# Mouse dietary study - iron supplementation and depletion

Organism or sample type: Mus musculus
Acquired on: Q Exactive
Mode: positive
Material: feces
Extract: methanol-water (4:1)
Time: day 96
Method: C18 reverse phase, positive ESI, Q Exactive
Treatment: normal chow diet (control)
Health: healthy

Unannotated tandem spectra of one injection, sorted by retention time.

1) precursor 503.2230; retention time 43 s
503.2223;999
272.1107;561
236.0898;112
254.1008;62
87.0630;21
239.0777;18

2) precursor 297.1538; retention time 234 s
297.1540;999
237.1214;624
194.1156;472
232.9284;292
250.9385;145
158.9277;57
204.9336;55
214.9179;52
186.9228;51
84.9602;47
83.0223;42
176.9387;37
149.1072;36
101.0606;29
197.1114;28
237.0966;19
237.1461;17
236.2515;16
86.0968;16
255.9462;15
212.8393;15
133.8858;14
200.9686;14
139.1793;14
123.0921;14

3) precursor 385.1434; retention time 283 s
180.1021;999
303.1705;307
124.0760;134

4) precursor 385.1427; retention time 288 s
180.1022;999
303.1707;282
124.0762;119

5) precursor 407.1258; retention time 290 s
202.0843;999
325.1527;599
146.0579;126
281.1627;52
184.0739;31

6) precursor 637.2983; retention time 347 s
637.2971;999
512.2148;995
224.0657;789
345.1555;674
389.1445;414
468.2213;393
388.1380;294
212.0667;231
514.2297;230
343.1404;202
329.1250;146
344.1478;136
513.2196;98
593.2997;89
387.1281;78
91.9223;68
321.1572;63
192.9092;62
339.9296;60
301.1304;59

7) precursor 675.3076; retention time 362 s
180.1022;999
383.1277;873
470.2657;167
345.1813;59
122.0606;36
305.1871;35
303.1707;27
204.0320;27

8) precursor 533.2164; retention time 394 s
142.9388;999
533.2179;218
413.2666;101

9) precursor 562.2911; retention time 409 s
428.2991;999
75.0271;673
429.3007;385
337.2527;372
446.3096;223
92.0536;222
482.3462;218
319.2427;159
209.1328;135
174.0948;127
213.1642;110
464.3185;96
227.1435;96
159.1170;67
199.1486;66
383.2946;62
241.1947;56
227.1793;55
185.1333;50
453.2583;47
411.2885;47
211.1483;40
107.0860;39
365.2833;39
380.2952;38
501.3557;37
109.1018;36
293.2257;32
239.1792;31
95.0858;31
225.1645;29
157.1017;29
145.1012;29
81.0706;28
135.1175;27
309.2588;27

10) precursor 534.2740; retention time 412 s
465.2530;999
447.2424;741
429.2318;287
362.2329;282
411.2210;174
344.2221;81
511.2575;52
488.2706;38
493.2476;36
393.2089;35
483.2636;32

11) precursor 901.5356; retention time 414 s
465.2530;999
447.2421;900
855.5299;521
429.2313;359
411.2205;186
873.5481;66
483.2646;47
511.2581;47
493.2474;42
488.2682;42
393.2123;31
95.0601;27
435.2436;23

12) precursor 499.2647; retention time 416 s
453.2594;999
431.2774;408
90.9773;370
417.2379;21

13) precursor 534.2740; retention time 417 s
465.2532;999
447.2424;660
362.2328;412
429.2313;232
511.2601;176
483.2641;168
411.2214;120
344.2225;93
493.2486;52
262.9240;36
488.2656;30
417.2325;25
326.2104;23
447.1796;22

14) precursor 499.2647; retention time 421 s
453.2593;999
431.2772;284
90.9773;198

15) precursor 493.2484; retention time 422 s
465.2530;999
447.2422;435
429.2317;211
411.2216;49
488.2693;37
483.2632;34
288.9225;29
220.9352;24

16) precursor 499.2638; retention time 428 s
453.2594;999
431.2774;701
90.9774;267

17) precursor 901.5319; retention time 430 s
465.2527;999
855.5291;983
447.2420;729
429.2314;263
411.2200;112
483.2617;100
493.2438;73
465.1873;53
95.0539;50
95.0597;45
511.2558;39
218.9266;37
447.1802;34
881.6161;33
717.6958;33
393.2103;31
114.0630;28
379.2029;27
102.1021;24
91.9211;23

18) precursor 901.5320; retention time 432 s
465.2530;999
855.5297;865
447.2422;753
411.2195;162
429.2312;155
483.2629;120
511.2552;73
493.2476;68
91.9212;49
287.7315;39
115.9271;38

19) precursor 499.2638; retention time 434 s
453.2594;999
431.2775;398
90.9773;222
226.9514;31
158.9649;22
435.2518;21

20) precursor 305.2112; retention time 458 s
223.1338;999
305.2104;656
125.0965;638
147.1170;582
135.1171;539
235.1332;528
159.1170;464
149.1326;447
107.0861;323
229.1951;295
205.1222;262
153.0910;259
95.0862;230
90.9772;167
81.0705;156
232.1221;141
217.1226;140
180.1021;121
241.1272;117
111.0807;116
121.1014;109
161.1328;108
133.1015;105
93.0704;101
287.2004;88
105.0703;85
241.1943;77
259.2052;76
214.1117;73
139.0754;70
191.1069;69
173.1330;67
171.1020;67
209.1175;65
119.0858;63
131.0863;59

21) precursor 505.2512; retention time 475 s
437.2645;999
505.2509;252
90.9772;172
391.1800;45
347.8214;27
414.2649;23
114.9579;23
135.0813;22
455.2763;22
450.5125;22
321.8039;22

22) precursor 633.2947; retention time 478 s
347.1279;999
349.1438;655
633.2964;621
508.2147;309
329.1163;245
365.1381;215
224.0599;208
367.1555;184
359.1289;154
454.2012;152
331.1332;107
510.2296;83
240.0550;80
254.0697;73
222.0442;56
236.0604;51
242.0710;50
385.1449;47
189.2021;36
357.4328;33
144.1391;32
527.1912;30

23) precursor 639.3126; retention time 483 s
224.0661;999
335.1344;839
639.3139;375
347.1348;320
337.1501;284
212.0661;282
313.1529;187
315.1673;130
211.0583;67
619.3037;46
210.0510;32
224.0887;32
347.1763;28

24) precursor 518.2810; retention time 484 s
431.2476;999
467.2687;829
449.2583;773
413.2368;694
495.2634;379
395.2253;157
477.2530;146
500.3425;52
467.2006;34
490.2822;30
472.2743;30
485.2789;25

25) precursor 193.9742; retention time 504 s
135.0442;999
111.9689;402
130.0172;371
170.9576;333
152.9472;211
170.9730;188
112.0070;133
107.8802;130
114.8599;117
75.0238;116

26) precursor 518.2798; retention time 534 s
449.2580;999
431.2474;590
467.2687;249
413.2371;247
472.2745;64
495.2650;53
395.2234;47
477.2506;22

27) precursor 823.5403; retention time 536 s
449.2579;999
431.2487;774
823.5410;577
413.2366;426
467.2678;176
395.2257;74
472.2766;44
413.2917;23
627.4015;20

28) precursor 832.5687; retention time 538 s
299.2585;999
440.2778;377
422.2671;258
379.2240;69
268.2641;59
155.0106;40
438.2686;26
95.0861;24

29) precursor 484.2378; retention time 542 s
423.1889;999
484.2418;420
438.2677;415
167.9800;263
299.2580;108
124.9380;87
441.1982;52
185.9900;38
155.0109;34
88.0400;30
234.9948;22
431.9916;21

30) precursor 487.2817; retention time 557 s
487.2858;999
446.2881;161
459.9156;27
347.1181;26
220.1937;25
242.9022;23
